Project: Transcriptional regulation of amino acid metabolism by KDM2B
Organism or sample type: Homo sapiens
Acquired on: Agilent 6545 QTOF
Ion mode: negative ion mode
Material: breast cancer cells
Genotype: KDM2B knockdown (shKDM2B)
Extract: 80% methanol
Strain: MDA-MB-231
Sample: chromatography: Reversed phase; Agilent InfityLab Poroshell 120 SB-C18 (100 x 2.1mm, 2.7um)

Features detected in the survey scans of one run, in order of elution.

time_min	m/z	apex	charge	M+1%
2.15	264.028	6.0e4	-	-
2.15	739.974	5.0e4	1	28
2.15	325.997	4.4e4	-	-
2.15	545.099	4.2e4	-	-
2.16	435.118	3.4e5	1	14
2.16	247.039	1.9e5	-	-
2.16	418.041	5.7e4	-	-
2.16	400.003	4.3e4	-	-
2.16	457.101	4.2e4	-	-
2.16	410.031	4.2e4	-	-
2.16	358.019	3.6e4	-	-
2.16	440.022	3.6e4	-	-
2.17	187.108	4.6e4	-	-
2.19	99.007	3.4e5	-	-
2.19	185.006	3.0e5	-	-
2.19	330.035	2.8e5	1	10
2.19	257.027	1.4e5	-	-
2.19	214.996	7.0e4	-	-
2.19	326.048	5.8e4	-	-
2.20	236.978	7.6e4	-	-
2.21	378.096	1.3e5	-	-
2.21	343.122	5.0e4	-	-
2.21	196.959	4.2e4	-	-
2.22	277.861	9.5e4	-	-
2.22	279.858	8.8e4	-	-
2.22	275.000	5.1e4	-	-
2.23	245.114	1.7e5	-	-
2.23	288.120	7.1e4	-	-
2.23	380.093	4.3e4	-	-
2.24	342.119	3.0e5	-	-
2.24	142.995	2.2e5	-	-
2.24	261.028	9.3e4	-	-
2.24	325.065	5.6e4	-	-
2.24	285.073	3.9e4	-	-
2.25	132.945	1.3e5	-	-
2.25	543.966	5.6e4	-	-
2.26	193.815	6.7e4	-	-
2.26	206.047	4.7e4	-	-
2.27	201.801	1.2e5	-	-
2.27	207.836	8.4e4	-	-
2.27	180.972	6.7e4	-	-
2.28	190.928	1.3e5	-	-
2.28	178.017	9.6e4	-	-
2.28	205.839	7.9e4	-	-
2.28	198.935	7.3e4	-	-
2.28	139.006	6.0e4	-	-
2.28	231.135	5.9e4	1	12
2.28	221.851	4.8e4	-	-
2.28	223.848	4.1e4	-	-
2.28	215.886	4.0e4	-	-
2.29	235.926	7.7e4	-	-
2.29	213.888	6.2e4	-	-
2.30	286.104	3.7e4	-	-
2.31	418.071	5.0e4	1	9
2.33	342.074	3.3e5	1	12
2.33	336.087	2.2e5	1	12
2.33	173.006	9.7e4	-	-
2.33	795.180	6.0e4	1	26
2.33	217.119	5.3e4	-	-
2.33	284.025	4.3e4	-	-
2.33	410.061	3.8e4	1	17
2.34	386.096	1.6e5	2	30
2.34	229.082	8.0e4	-	-
2.34	203.034	7.4e4	-	-
2.34	123.009	5.1e4	-	-
2.35	257.078	2.9e5	-	-
2.35	513.098	1.6e5	1	19
2.35	276.017	1.3e5	1	10
2.35	144.034	1.2e5	-	-
2.35	98.948	8.6e4	-	-
2.35	265.989	6.1e4	-	-
2.35	166.027	5.9e4	-	-
2.35	218.030	5.8e4	-	-
2.35	120.014	5.4e4	-	-
2.35	234.078	5.3e4	-	-
2.35	198.917	5.2e4	-	-
2.35	160.097	5.0e4	-	-
2.35	202.037	4.8e4	-	-
2.35	162.076	4.6e4	-	-
2.35	248.960	3.7e4	-	-
2.35	283.164	3.7e4	1	14
2.35	156.083	3.6e4	-	-
2.35	406.104	3.5e4	1	20
2.35	248.023	3.5e4	-	-
2.37	198.074	2.4e5	1	7
2.37	164.956	1.4e5	-	-
2.37	258.146	1.4e5	1	13
2.37	162.838	1.1e5	-	-
2.37	292.926	6.1e4	-	-
2.37	290.929	5.9e4	-	-
2.37	260.045	5.1e4	-	-
2.37	689.997	4.5e4	1	35
2.37	170.832	4.1e4	-	-
2.37	361.106	3.9e4	-	-
2.37	127.039	3.7e4	-	-
2.37	215.032	3.7e4	-	-
2.37	149.006	3.6e4	-	-
2.38	245.114	3.0e5	1	10
2.38	231.098	1.0e5	1	12
2.40	190.017	2.4e5	-	-
2.42	309.109	1.4e5	1	16
2.42	235.071	6.2e4	-	-
2.43	321.049	1.3e5	1	13
2.43	481.092	6.0e4	1	22
2.43	443.070	4.2e4	1	15
2.43	348.087	3.8e4	1	16
2.44	441.074	1.2e5	-	-
2.44	207.931	3.9e4	-	-
2.45	451.102	1.2e5	1	16
2.45	399.109	7.3e4	1	15
2.45	235.926	7.1e4	-	-
2.45	205.839	5.8e4	-	-
2.45	193.815	4.3e4	-	-
2.45	188.024	3.9e4	-	-
2.46	201.801	8.3e4	-	-
2.46	198.936	7.3e4	-	-
2.47	189.020	1.5e5	-	-
2.47	236.078	4.4e4	-	-
2.48	262.129	4.2e4	-	-
2.49	292.043	7.1e4	-	-
2.50	162.985	8.6e4	-	-
2.50	689.996	4.1e4	1	29
2.51	176.036	2.8e5	-	-
2.51	198.074	2.4e5	-	-
2.51	190.001	1.8e5	-	-
2.51	147.010	1.5e5	-	-
2.51	146.025	1.2e5	-	-
2.51	174.044	1.0e5	-	-
2.51	295.042	9.8e4	1	12
2.51	188.045	7.9e4	-	-
2.51	160.097	7.9e4	-	-
2.51	172.061	7.3e4	-	-
2.51	202.037	5.8e4	-	-
2.51	120.014	5.1e4	-	-
2.51	290.929	4.9e4	-	-
2.51	406.104	4.6e4	1	20
2.51	283.164	4.4e4	1	18
2.51	166.063	4.1e4	-	-
2.52	231.135	3.0e5	1	12
2.52	276.017	1.5e5	1	9
2.52	219.027	7.6e4	1	16
2.52	203.034	7.0e4	-	-
2.52	265.989	6.7e4	-	-
2.52	361.107	6.0e4	1	15
2.52	260.045	5.6e4	-	-
2.52	217.034	5.4e4	-	-
2.52	234.078	4.8e4	-	-
2.52	292.926	4.7e4	-	-
2.52	433.194	3.8e4	1	21
2.52	228.064	3.6e4	-	-
2.53	190.997	2.4e5	-	-
2.53	200.056	1.0e5	-	-
2.53	173.045	7.3e4	-	-
2.53	284.025	5.0e4	-	-
2.54	207.031	1.1e5	-	-
2.54	199.072	9.5e4	-	-
2.55	251.104	4.0e4	-	-
2.56	453.076	9.1e4	1	19
2.60	360.142	5.2e4	-	-
2.61	305.045	1.9e5	-	-
2.61	464.099	1.4e5	1	23
2.61	173.006	8.3e4	-	-
2.61	188.024	3.9e4	-	-
2.63	237.088	4.5e4	-	-
2.64	252.087	4.2e4	-	-
2.66	133.049	2.5e5	-	-
2.67	178.999	1.3e5	-	-
2.67	207.031	8.5e4	-	-
2.67	332.147	4.3e4	-	-
2.68	277.086	6.0e4	1	15
2.70	364.119	1.0e5	1	13
2.70	164.926	8.5e4	-	-
2.70	213.888	5.9e4	-	-
2.70	604.905	3.5e4	1	33
2.71	263.044	3.8e4	-	-
2.72	273.073	1.0e5	1	12
2.72	227.067	5.6e4	-	-
2.72	360.127	4.8e4	-	-
2.73	337.044	1.7e5	1	11
2.73	317.098	4.0e4	-	-
2.74	286.051	1.3e5	1	11
2.76	400.079	2.0e5	1	13
2.76	436.056	4.2e4	1	21
2.77	259.130	3.0e5	1	14
2.77	476.076	3.8e4	-	-
2.78	464.099	1.5e5	1	19
2.79	479.091	3.7e4	1	29
2.81	190.001	9.6e4	-	-
2.82	129.054	1.4e5	-	-
2.82	158.013	1.2e5	-	-
2.82	235.072	6.6e4	-	-
2.82	88.003	5.6e4	-	-
2.83	359.157	4.1e4	-	-
2.83	226.884	1.2e5	-	-
2.83	228.881	7.0e4	-	-
2.83	264.858	4.7e4	-	-
2.83	262.861	4.6e4	-	-
2.87	201.123	2.0e5	-	-
2.88	219.077	2.9e5	1	11
2.88	328.117	1.7e5	1	13
2.89	163.005	5.1e4	-	-
2.90	202.108	1.1e5	-	-
2.91	356.068	3.5e4	-	-
2.92	174.955	3.1e5	-	-
2.92	322.054	1.1e5	1	12
2.93	322.864	4.9e4	-	-
2.95	324.861	5.5e4	-	-
2.95	288.884	3.5e4	-	-
2.96	247.039	1.7e5	1	11
2.96	286.888	3.8e4	-	-
2.97	174.044	7.4e4	-	-
2.97	580.031	4.2e4	1	34
2.97	357.105	3.5e4	-	-
2.98	129.018	3.3e5	-	-
2.98	302.066	2.6e5	-	-
2.98	343.089	2.1e5	1	11
2.98	313.079	2.0e5	1	12
2.98	365.050	2.0e5	1	12
2.98	325.032	1.8e5	1	12
2.98	571.131	1.7e5	1	19
2.98	330.069	8.3e4	1	11
2.98	557.137	8.1e4	1	24
2.98	534.170	5.8e4	-	-
2.98	397.032	4.1e4	-	-
2.98	351.035	3.6e4	-	-
2.98	298.070	3.6e4	-	-
2.99	550.165	5.8e4	1	21
2.99	586.141	5.5e4	1	28
2.99	358.100	4.3e4	-	-
2.99	85.028	3.9e4	-	-
2.99	342.105	3.6e4	-	-
3.01	318.061	2.9e5	1	9
3.01	360.072	2.3e5	1	13
3.01	328.089	1.7e5	1	11
3.01	165.020	7.5e4	-	-
3.01	350.072	4.6e4	-	-
3.02	193.015	5.4e4	-	-
3.03	376.066	4.8e4	-	-
3.04	306.076	3.5e4	-	-
3.05	664.119	8.0e4	1	28
3.05	187.108	6.1e4	-	-
3.06	245.114	5.9e4	1	15
3.06	99.007	5.7e4	-	-
3.06	114.055	5.6e4	-	-
3.06	352.875	3.6e4	-	-
3.08	174.008	6.4e4	-	-
3.09	116.034	1.3e5	-	-
3.09	160.043	5.7e4	-	-
3.10	132.945	7.2e4	-	-
3.13	360.087	1.5e5	1	15
3.13	237.101	8.1e4	-	-
3.13	269.112	3.9e4	-	-
3.13	579.028	2.3e5	-	-
3.13	182.045	5.5e4	-	-
3.14	251.104	6.5e4	-	-
3.14	180.899	6.0e4	-	-
3.14	222.043	4.7e4	-	-
3.15	133.030	7.8e4	-	-
3.16	205.839	1.2e5	-	-
3.16	193.815	7.7e4	-	-
3.17	215.886	4.0e4	-	-
3.17	316.531	3.5e4	2	23
3.19	207.836	1.1e5	-	-
3.19	218.048	3.7e4	-	-
3.19	127.039	4.4e4	-	-
3.19	332.147	3.7e4	1	17
3.20	198.807	3.6e4	-	-
3.22	231.044	3.6e4	-	-
3.23	142.050	2.1e5	-	-
3.23	174.044	7.4e4	-	-
3.24	467.091	9.6e4	1	18
3.24	130.050	1.1e5	-	-
3.25	328.046	1.5e5	1	12
3.25	308.125	1.4e5	1	18
3.26	202.071	8.0e4	-	-
3.27	187.108	2.5e5	-	-
3.27	497.103	8.6e4	1	20
3.27	200.056	5.9e4	-	-
3.28	201.801	1.5e5	-	-
3.28	476.559	5.0e4	2	32
3.28	452.167	3.9e4	1	20
3.28	477.166	3.6e4	1	22
3.30	198.936	1.5e5	-	-
3.30	99.007	5.6e4	-	-
3.30	326.136	4.6e4	-	-
3.31	209.833	3.7e4	-	-
3.32	406.173	4.6e4	1	28
3.32	366.131	4.4e4	1	21
3.32	360.142	4.0e4	1	19
3.35	216.087	2.1e5	-	-
3.35	251.104	1.6e5	-	-
3.37	293.873	3.8e4	-	-
3.37	291.876	3.7e4	-	-
3.37	180.066	6.1e4	1	13
3.37	593.134	3.6e4	1	21
3.37	373.173	3.5e4	1	20
3.38	202.108	5.3e4	-	-
3.40	222.040	1.6e5	-	-
3.41	98.948	6.0e4	-	-
3.41	205.013	4.3e4	-	-
3.41	375.050	3.5e4	1	16
3.42	215.139	1.6e5	-	-
3.42	154.927	1.3e5	-	-
3.42	231.044	4.3e4	1	13
3.43	295.094	1.8e5	1	17
3.43	220.028	6.8e4	-	-
3.44	309.109	1.4e5	1	18
3.44	316.151	4.4e4	-	-
3.46	178.015	4.5e4	-	-
3.47	183.027	5.6e4	-	-
3.50	178.024	3.9e4	-	-
3.50	267.856	3.7e4	-	-
3.51	479.092	3.8e4	1	21
3.53	349.027	6.0e4	-	-
3.53	365.136	5.9e4	-	-
3.54	179.841	4.5e4	-	-
3.55	292.131	2.1e5	1	16
3.55	625.159	5.5e4	1	29
3.55	279.012	3.7e4	1	17
3.55	571.131	1.6e5	1	25
3.60	643.117	3.6e4	1	29
3.61	265.119	7.7e4	1	14
3.61	399.200	3.9e4	1	17
3.61	235.926	1.2e5	-	-
3.62	283.068	1.2e5	-	-
3.62	462.067	3.9e4	1	17
3.63	221.851	1.1e5	-	-
3.63	342.035	5.3e4	1	12
3.63	330.131	5.0e4	1	18
3.64	279.098	2.7e5	1	14
3.64	306.059	2.5e5	1	9
3.66	225.845	3.5e4	-	-
3.67	99.007	6.3e4	-	-
3.67	185.056	4.4e4	-	-
3.67	258.146	3.6e4	-	-
3.68	190.928	2.3e5	-	-
3.68	360.142	1.3e5	1	15
3.68	231.044	6.2e4	1	15
3.69	417.109	7.6e4	1	18
3.69	438.152	6.6e4	1	19
3.69	277.086	6.3e4	-	-
3.69	287.034	5.6e4	-	-
3.69	293.081	4.4e4	-	-
3.70	190.017	1.8e5	-	-
3.71	177.844	4.8e4	-	-
3.72	140.993	5.6e4	-	-
3.72	223.848	1.0e5	-	-
3.72	202.108	5.4e4	-	-
3.72	209.003	3.6e4	-	-
3.73	160.841	1.0e5	-	-
3.73	271.048	5.9e4	-	-
3.74	283.068	7.1e4	-	-
3.74	229.882	5.6e4	-	-
3.75	165.020	1.3e5	-	-
3.77	376.118	9.6e4	1	17
3.77	233.096	8.8e4	-	-
3.77	358.126	8.0e4	1	12
3.78	595.150	3.9e4	1	28
3.79	245.114	2.2e5	1	11
3.79	133.030	9.7e4	-	-
3.79	387.225	4.0e4	1	23
3.79	481.108	3.6e4	1	21
3.81	360.087	7.1e4	1	14
3.82	378.098	1.7e5	1	13
3.83	190.997	1.9e5	-	-
3.83	144.034	1.5e5	-	-
3.83	100.007	1.4e5	-	-
3.83	374.158	7.2e4	1	11
3.83	318.010	6.6e4	1	14
3.83	248.033	4.4e4	-	-
3.83	419.047	3.8e4	-	-
3.84	219.027	3.5e5	1	12
3.84	217.034	2.1e5	-	-
3.84	161.025	1.8e5	-	-
3.84	214.071	1.7e5	-	-
3.84	180.066	1.7e5	-	-
3.84	147.029	1.7e5	-	-
3.84	190.018	1.5e5	-	-
3.84	262.038	1.5e5	-	-
3.84	310.002	1.3e5	1	13
3.84	329.150	1.2e5	1	21
3.84	210.076	1.2e5	1	12
3.84	429.076	1.1e5	1	22
3.84	222.030	1.1e5	-	-
3.84	263.034	1.0e5	1	25
3.84	261.042	9.4e4	-	-
3.84	200.048	9.2e4	-	-
3.84	351.133	8.4e4	1	17
3.84	189.018	7.3e4	-	-
3.84	202.037	7.2e4	-	-
3.84	196.060	7.1e4	-	-
3.84	174.008	6.7e4	-	-
3.84	188.021	6.0e4	-	-
3.84	212.092	6.0e4	-	-
3.84	216.038	5.9e4	-	-
3.84	413.104	5.3e4	1	23
3.84	474.074	5.3e4	1	22
3.84	160.029	4.8e4	-	-
3.84	278.082	4.2e4	-	-
3.84	268.063	3.8e4	-	-
